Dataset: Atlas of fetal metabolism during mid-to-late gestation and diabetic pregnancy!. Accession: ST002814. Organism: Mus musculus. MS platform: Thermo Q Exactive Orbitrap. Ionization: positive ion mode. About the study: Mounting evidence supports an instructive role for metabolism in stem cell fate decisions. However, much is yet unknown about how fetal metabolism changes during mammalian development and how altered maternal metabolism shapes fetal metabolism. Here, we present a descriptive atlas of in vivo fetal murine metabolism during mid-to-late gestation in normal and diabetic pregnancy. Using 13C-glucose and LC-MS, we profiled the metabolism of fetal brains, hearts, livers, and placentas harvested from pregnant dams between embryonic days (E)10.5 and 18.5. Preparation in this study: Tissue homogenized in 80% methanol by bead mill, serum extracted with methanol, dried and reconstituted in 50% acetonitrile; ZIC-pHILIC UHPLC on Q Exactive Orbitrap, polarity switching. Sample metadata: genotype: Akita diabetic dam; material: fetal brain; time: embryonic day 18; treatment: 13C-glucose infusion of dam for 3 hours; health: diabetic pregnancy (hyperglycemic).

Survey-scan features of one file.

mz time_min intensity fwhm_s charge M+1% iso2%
259.164 2.72 4.4e4 60 - - -
262.023 2.72 4.4e4 38 - - -
297.144 2.72 2.8e4 54 - - -
157.122 2.78 1.7e4 113 - - -
156.102 2.83 1.1e5 82 - - -
139.050 2.83 9.2e4 41 - - -
380.086 2.83 4.9e4 50 - - -
271.074 2.83 4.8e4 41 - - -
148.033 2.83 3.4e4 41 - - -
216.066 2.83 2.6e4 54 - - -
115.050 2.83 2.6e4 19 - - -
216.122 2.83 2.5e4 54 - - -
204.122 2.88 1.0e5 63 - - -
189.123 2.88 6.5e4 63 - - -
304.299 2.88 5.3e4 41 - - -
256.058 2.88 4.3e4 83 - - -
269.149 2.88 2.2e4 32 - - -
153.127 2.94 1.6e4 25 - - -
309.325 2.99 1.9e5 51 1 22 -
286.102 2.99 1.2e5 38 - - -
219.133 2.99 6.1e4 48 - - -
219.018 2.99 4.1e4 41 - - -
128.953 2.99 2.6e4 63 - - -
139.075 2.99 1.9e4 28 - - -
129.066 2.99 1.8e4 77 - - -
118.123 2.99 1.6e4 19 - - -
283.155 2.99 1.5e4 22 - - -
174.112 3.04 1.8e5 54 1 9 -
169.060 3.04 1.0e5 44 - - -
168.101 3.04 8.4e4 38 - - -
224.091 3.04 3.4e4 48 - - -
462.150 3.04 3.3e4 35 - - -
150.055 3.04 3.1e4 29 - - -
305.085 3.04 2.6e4 32 - - -
129.127 3.04 2.1e4 57 - - -
81.045 3.04 2.1e4 135 - - -
170.081 3.04 1.8e4 97 - - -
279.133 3.04 1.8e4 38 - - -
283.232 3.04 1.7e4 22 - - -
224.127 3.04 1.7e4 22 - - -
148.133 3.09 1.0e5 35 - - -
206.080 3.09 7.7e4 35 - - -
217.118 3.09 6.7e4 57 - - -
154.061 3.09 4.3e4 35 - - -
212.052 3.09 2.7e4 28 - - -
282.322 3.09 2.2e4 22 - - -
280.162 3.09 2.1e4 70 - - -
280.214 3.09 1.8e4 22 - - -
221.015 3.09 1.7e4 19 - - -
113.071 3.09 1.7e4 45 - - -
229.081 3.09 1.6e4 32 - - -
151.061 3.14 1.7e5 38 - - -
312.129 3.14 9.5e4 44 - - -
220.032 3.14 5.4e4 38 - - -
282.309 3.14 3.8e4 22 - - -
377.144 3.14 3.1e4 44 - - -
260.160 3.14 2.6e4 51 - - -
261.028 3.14 2.5e4 45 - - -
308.084 3.14 2.0e4 25 - - -
316.149 3.14 1.5e4 22 - - -
453.186 3.20 1.2e5 41 1 19 -
220.028 3.20 5.1e4 45 - - -
282.243 3.20 5.1e4 22 - - -
113.035 3.20 2.4e4 51 - - -
134.081 3.20 2.4e4 45 - - -
438.377 3.20 1.5e4 29 - - -
259.076 3.20 1.4e4 16 - - -
220.150 3.25 4.6e4 45 - - -
264.081 3.25 3.6e4 35 - - -
164.136 3.25 1.4e4 19 - - -
239.175 3.30 2.6e4 26 - - -
180.087 3.30 1.6e4 45 - - -
405.198 3.30 1.5e4 91 - - -
150.112 3.36 5.8e4 51 - - -
221.115 3.36 5.0e4 51 - - -
220.103 3.36 4.0e4 32 - - -
212.010 3.36 3.9e4 70 - - -
220.092 3.36 3.9e4 32 - - -
227.102 3.36 1.8e4 61 - - -
164.091 3.36 1.8e4 38 - - -
311.126 3.36 1.8e4 45 - - -
218.085 3.36 1.7e4 26 - - -
122.081 3.36 1.7e4 81 - - -
206.048 3.36 1.6e4 45 - - -
237.123 3.36 1.4e4 42 - - -
174.127 3.36 1.2e4 29 - - -
281.294 3.41 1.4e5 54 - - -
256.165 3.41 1.1e5 144 - - -
258.073 3.41 1.1e5 45 - - -
217.081 3.41 5.9e4 45 - - -
271.113 3.41 1.9e4 26 - - -
346.072 3.41 1.8e4 25 - - -
384.220 3.41 1.3e4 71 - - -
461.209 3.46 1.0e5 35 1 20 -
220.106 3.46 8.9e4 45 - - -
246.114 3.46 7.4e4 48 - - -
220.079 3.46 6.2e4 35 - - -
135.075 3.46 3.4e4 35 - - -
98.023 3.46 1.9e4 38 - - -
212.120 3.46 1.7e4 45 - - -
